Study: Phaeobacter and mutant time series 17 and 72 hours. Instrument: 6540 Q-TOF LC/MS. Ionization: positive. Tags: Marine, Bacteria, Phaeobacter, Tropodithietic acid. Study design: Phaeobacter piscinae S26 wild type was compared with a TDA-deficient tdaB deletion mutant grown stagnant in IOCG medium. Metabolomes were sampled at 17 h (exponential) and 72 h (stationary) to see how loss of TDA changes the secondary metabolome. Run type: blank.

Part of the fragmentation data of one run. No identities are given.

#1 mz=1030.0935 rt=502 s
m/z (Th)	int
480.514	19
508.543	235
509.553	54
522.557	203
522.596	250
523.564	29
525.967	17
550.582	22
625.876	16
1030.098	1000

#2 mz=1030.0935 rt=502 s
m/z (Th)	int
284.293	26
481.514	26
508.544	1000
509.549	50
522.561	770
522.592	198
523.563	84
951.577	24

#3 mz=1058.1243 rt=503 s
m/z (Th)	int
284.299	33
507.689	32
508.543	525
509.545	45
522.555	173
522.595	38
536.575	142
550.592	1000
551.596	133
1058.119	80

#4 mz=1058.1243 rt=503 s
m/z (Th)	int
284.293	238
508.545	819
509.547	65
522.561	164
522.596	45
523.560	86
536.578	188
537.580	45
550.591	1000
551.595	104

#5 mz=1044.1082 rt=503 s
m/z (Th)	int
508.543	288
508.883	17
520.567	24
522.564	168
536.481	68
536.576	413
537.584	29
551.604	20
662.235	18
1044.114	1000

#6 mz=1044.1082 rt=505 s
m/z (Th)	int
505.334	8
508.543	143
509.548	15
522.556	32
536.575	228
537.353	8
537.571	9
551.595	10
1038.256	8
1044.112	1000

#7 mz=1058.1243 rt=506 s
m/z (Th)	int
50.998	36
256.300	42
284.293	83
460.409	39
508.541	250
522.560	933
523.562	81
536.574	1000
537.578	105
550.592	313

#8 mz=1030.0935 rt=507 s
m/z (Th)	int
480.513	33
493.541	24
494.527	44
508.544	1000
509.547	61
509.866	21
522.561	826
523.562	103
536.576	73
1030.100	79

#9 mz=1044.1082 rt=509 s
m/z (Th)	int
507.567	13
508.545	243
522.524	12
522.562	37
536.513	24
536.576	258
537.242	8
537.282	12
1041.367	8
1044.114	1000

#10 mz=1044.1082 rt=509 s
m/z (Th)	int
508.545	788
509.545	54
522.560	139
536.576	1000
537.574	85
1044.111	159

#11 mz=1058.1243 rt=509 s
m/z (Th)	int
231.893	16
520.575	30
521.586	20
522.560	363
522.590	79
536.480	20
536.575	243
537.582	19
1051.696	18
1058.128	1000

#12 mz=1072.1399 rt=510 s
m/z (Th)	int
536.577	492
537.581	20
1072.146	1000

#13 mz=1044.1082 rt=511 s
m/z (Th)	int
508.545	691
509.547	47
521.585	28
536.577	1000
537.578	70
1044.115	108

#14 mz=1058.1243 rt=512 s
m/z (Th)	int
508.543	66
520.583	85
521.584	148
522.561	898
523.565	100
536.577	1000
536.938	34
537.580	76
710.463	35
1058.128	226

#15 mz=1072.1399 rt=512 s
m/z (Th)	int
536.577	369
537.580	31
1072.146	1000

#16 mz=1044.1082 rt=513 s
m/z (Th)	int
446.180	20
508.544	1000
509.551	37
522.557	27
536.576	929
537.577	42
1044.120	127

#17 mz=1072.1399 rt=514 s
m/z (Th)	int
536.577	439
537.578	19
1072.146	1000

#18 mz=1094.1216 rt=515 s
m/z (Th)	int
212.237	14
408.478	14
555.111	7
555.449	12
558.557	324
558.867	13
559.456	11
559.553	22
1088.666	19
1094.124	1000

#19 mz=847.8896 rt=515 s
m/z (Th)	int
312.325	148
536.574	1000
537.578	68
847.890	463

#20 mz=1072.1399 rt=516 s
m/z (Th)	int
466.436	9
536.577	420
537.580	28
1072.146	1000

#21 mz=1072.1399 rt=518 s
m/z (Th)	int
536.576	437
537.581	41
1072.144	1000

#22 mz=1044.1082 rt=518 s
m/z (Th)	int
508.544	798
508.619	30
508.945	22
509.125	32
509.546	32
536.515	33
536.576	1000
537.578	62
550.591	20
1044.118	113

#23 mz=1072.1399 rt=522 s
m/z (Th)	int
536.575	477
537.577	29
1072.144	1000

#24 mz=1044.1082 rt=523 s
m/z (Th)	int
506.532	36
508.545	302
508.666	27
536.577	366
537.283	8
537.571	42
538.284	10
1044.115	1000

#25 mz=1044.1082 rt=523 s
m/z (Th)	int
508.545	984
509.165	28
509.544	47
536.576	1000
537.578	61
1044.120	164

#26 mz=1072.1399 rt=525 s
m/z (Th)	int
536.577	551
537.578	44
1072.144	1000

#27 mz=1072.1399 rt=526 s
m/z (Th)	int
536.577	512
537.577	33
1072.145	1000

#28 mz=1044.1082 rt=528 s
m/z (Th)	int
494.523	16
508.504	25
508.545	320
509.438	22
509.539	12
521.577	11
536.577	256
537.002	14
773.611	36
1044.113	1000

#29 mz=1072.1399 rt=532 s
m/z (Th)	int
536.473	9
536.575	329
537.578	11
538.233	14
564.603	44
1065.879	9
1066.026	16
1072.143	1000
